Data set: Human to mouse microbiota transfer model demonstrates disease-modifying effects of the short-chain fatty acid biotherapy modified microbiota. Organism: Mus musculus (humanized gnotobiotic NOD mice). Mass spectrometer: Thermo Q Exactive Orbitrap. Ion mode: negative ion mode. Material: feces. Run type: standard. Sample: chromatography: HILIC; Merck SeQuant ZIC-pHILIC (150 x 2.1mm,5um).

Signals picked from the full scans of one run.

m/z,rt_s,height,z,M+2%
272.8852,1295,7.5e4,-,-
459.8001,1295,6.3e4,-,-
375.8452,1295,4.0e4,-,-
176.8950,1295,4.0e4,-,-
626.7352,1295,3.6e4,-,-
339.3616,1295,3.2e4,-,-
404.8065,1296,5.7e4,-,-
360.8511,1296,3.8e4,-,-
614.7386,1296,3.2e4,-,-
465.8162,1296,3.1e4,-,-
632.7211,1296,3.1e4,-,-
256.4023,1296,3.0e4,-,-
391.8424,1297,1.2e5,-,-
343.8382,1297,5.4e4,-,-
417.8122,1297,5.0e4,-,-
357.8428,1297,4.7e4,-,-
117.9286,1298,2.0e5,-,-
396.8212,1298,6.4e4,-,-
502.7855,1298,4.8e4,-,-
499.7760,1298,3.9e4,-,-
570.7432,1298,3.3e4,-,-
234.8924,1298,3.3e4,-,-
195.9056,1299,1.6e5,-,-
114.9339,1299,8.6e4,-,-
320.8496,1299,3.9e4,-,-
644.7172,1299,3.4e4,-,-
472.8079,1300,5.9e4,-,-
140.9656,1300,5.5e4,-,-
508.7748,1300,5.4e4,-,-
321.8468,1300,3.6e4,-,-
157.9465,1301,3.3e4,-,-
615.7362,1301,3.2e4,-,-
346.8462,1302,1.5e5,-,-
136.8917,1302,1.2e5,-,-
327.8636,1302,7.0e4,-,-
561.7571,1302,4.4e4,-,-
534.7892,1302,3.2e4,-,-
180.9582,1303,5.1e4,-,-
575.7628,1303,3.3e4,-,-
541.7622,1304,5.7e4,-,-
